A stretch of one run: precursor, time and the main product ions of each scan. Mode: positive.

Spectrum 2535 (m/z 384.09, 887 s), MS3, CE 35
367.114 (5); 366.301 (71); 356.191 (33);
340.437 (5); 338.100 (7); 285.127 (100);
202.301 (4)

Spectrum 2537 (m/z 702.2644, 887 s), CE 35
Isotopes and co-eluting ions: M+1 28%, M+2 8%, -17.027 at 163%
685.124 (100); 663.547 (19); 480.221 (16);
432.322 (12)

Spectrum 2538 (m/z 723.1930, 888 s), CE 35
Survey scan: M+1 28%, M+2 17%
715.118 (88); 693.977 (83); 663.615 (96);
626.096 (91); 566.918 (51); 553.059 (56);
382.066 (90); 381.259 (100); 333.899 (13)

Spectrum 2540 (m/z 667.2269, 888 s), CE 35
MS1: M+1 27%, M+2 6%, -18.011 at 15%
658.896 (19); 649.349 (23); 648.638 (85);
589.108 (48); 576.922 (11); 569.449 (41);
547.225 (17); 486.929 (100); 427.178 (6);
324.819 (76)

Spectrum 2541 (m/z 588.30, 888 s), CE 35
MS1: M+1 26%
570.383 (4); 544.165 (7); 402.178 (100);
384.116 (56); 366.264 (4); 356.165 (2);
285.110 (5)

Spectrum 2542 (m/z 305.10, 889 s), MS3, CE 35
287.163 (3); 275.088 (7); 245.122 (100);
184.964 (8)

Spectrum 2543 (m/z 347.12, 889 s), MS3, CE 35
317.231 (100); 259.243 (27); 203.083 (49);
185.339 (35); 162.366 (21); 150.718 (12);
127.613 (8)

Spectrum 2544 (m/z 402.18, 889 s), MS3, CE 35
385.323 (2); 384.233 (100); 374.209 (5);
366.244 (5); 358.042 (7); 356.315 (4)

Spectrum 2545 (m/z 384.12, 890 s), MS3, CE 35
366.260 (83); 356.187 (48); 340.443 (2);
339.350 (9); 338.367 (3); 285.153 (100);
267.108 (4); 216.308 (3); 201.993 (9)

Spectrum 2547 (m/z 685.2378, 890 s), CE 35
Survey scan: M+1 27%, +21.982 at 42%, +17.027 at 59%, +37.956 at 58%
667.892 (100); 649.998 (11); 588.260 (26);
458.088 (5); 379.019 (9); 343.948 (19);
343.090 (13); 325.749 (5); 305.800 (8)

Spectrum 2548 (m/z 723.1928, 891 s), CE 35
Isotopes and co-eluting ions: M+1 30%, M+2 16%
626.451 (61); 566.901 (24); 521.402 (28);
492.831 (30); 486.103 (15); 382.141 (66);
381.242 (100); 290.033 (23)

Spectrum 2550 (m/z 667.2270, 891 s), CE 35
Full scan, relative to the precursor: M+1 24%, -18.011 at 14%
649.276 (38); 606.124 (11); 568.636 (10);
522.139 (26); 504.797 (38); 494.365 (100);
486.861 (93); 450.848 (75); 219.874 (68)

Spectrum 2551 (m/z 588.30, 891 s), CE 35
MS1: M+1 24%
570.255 (2); 544.155 (10); 402.216 (100);
384.130 (58); 374.254 (4); 366.334 (4);
285.136 (4)

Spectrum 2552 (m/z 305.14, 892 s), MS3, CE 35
287.180 (9); 274.998 (6); 245.159 (100);
203.020 (4); 185.031 (4)

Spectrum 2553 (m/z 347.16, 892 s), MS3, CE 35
317.095 (64); 203.114 (25); 201.343 (11);
185.099 (100); 181.921 (12)

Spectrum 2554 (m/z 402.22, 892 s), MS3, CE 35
385.288 (3); 384.129 (100); 366.229 (4);
358.049 (8); 356.442 (2); 303.077 (2);
285.350 (2)

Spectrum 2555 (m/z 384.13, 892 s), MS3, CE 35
367.181 (11); 366.229 (82); 356.158 (52);
349.178 (4); 340.035 (2); 339.214 (7);
338.125 (13); 285.121 (100); 201.857 (4)

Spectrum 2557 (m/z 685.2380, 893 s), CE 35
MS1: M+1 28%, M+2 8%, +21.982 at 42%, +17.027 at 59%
668.013 (100); 667.107 (37); 636.352 (46);
619.466 (28); 595.461 (19); 504.860 (11);
494.050 (39); 487.783 (26); 358.131 (77);
343.917 (10); 343.091 (95); 330.000 (7);
325.853 (8); 324.904 (32)

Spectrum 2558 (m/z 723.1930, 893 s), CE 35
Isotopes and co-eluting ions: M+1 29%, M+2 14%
626.390 (8); 573.374 (17); 566.153 (9);
542.644 (21); 504.305 (11); 486.455 (15);
382.316 (28); 381.237 (100)

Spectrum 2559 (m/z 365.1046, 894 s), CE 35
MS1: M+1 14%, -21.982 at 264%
348.271 (5); 347.200 (92); 335.271 (2);
305.118 (100); 275.286 (2); 244.918 (5);
202.975 (13); 185.059 (3)

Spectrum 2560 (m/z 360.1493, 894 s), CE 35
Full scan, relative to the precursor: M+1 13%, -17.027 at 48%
352.881 (8); 343.949 (100); 342.884 (9);
328.103 (2); 325.912 (23); 307.825 (4);
307.141 (6); 191.124 (4); 163.986 (4)

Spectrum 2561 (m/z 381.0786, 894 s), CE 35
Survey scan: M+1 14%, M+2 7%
373.382 (100); 362.969 (32); 362.187 (13);
343.370 (11); 340.109 (33); 338.236 (29);
320.844 (14); 319.795 (23); 268.152 (13);
250.875 (32); 245.018 (14); 241.958 (9);
233.057 (19); 227.800 (19); 173.126 (6);
150.111 (16); 144.917 (15); 131.947 (26)

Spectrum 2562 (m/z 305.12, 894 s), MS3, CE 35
287.099 (7); 275.170 (6); 245.110 (100);
203.321 (3)

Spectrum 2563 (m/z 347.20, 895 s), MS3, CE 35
329.095 (26); 317.108 (100); 257.016 (58);
253.166 (24); 183.078 (26)

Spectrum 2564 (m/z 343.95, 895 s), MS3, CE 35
326.187 (100)

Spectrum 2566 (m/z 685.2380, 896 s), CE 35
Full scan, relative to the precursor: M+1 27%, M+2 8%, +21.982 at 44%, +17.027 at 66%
667.951 (41); 650.006 (100); 587.646 (54);
307.029 (25); 261.010 (8)

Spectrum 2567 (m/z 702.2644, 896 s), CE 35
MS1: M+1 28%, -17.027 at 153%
686.706 (100); 673.282 (56); 658.858 (23);
582.614 (21); 532.212 (39); 422.009 (24);
343.802 (15)

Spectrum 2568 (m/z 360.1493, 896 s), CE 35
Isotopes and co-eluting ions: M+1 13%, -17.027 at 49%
353.189 (10); 351.331 (10); 344.054 (100);
343.238 (12); 332.285 (8); 329.232 (3);
325.702 (5); 308.028 (2); 298.002 (3);
281.238 (3); 280.249 (2); 204.829 (3);
180.789 (4); 163.122 (9)

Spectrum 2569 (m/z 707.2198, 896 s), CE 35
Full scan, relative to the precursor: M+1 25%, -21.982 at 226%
587.159 (3); 366.199 (47); 365.171 (100)

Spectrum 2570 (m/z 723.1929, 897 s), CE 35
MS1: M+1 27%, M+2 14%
627.283 (95); 591.088 (64); 567.743 (31);
533.079 (28); 521.237 (100); 468.088 (59);
430.946 (45)

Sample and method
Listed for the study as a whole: food metagenome, blank sample
Mass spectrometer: LTQ-FT (Thermo Fisher Scientific)
Run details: organism: food metagenome; food: Yogurt
Study: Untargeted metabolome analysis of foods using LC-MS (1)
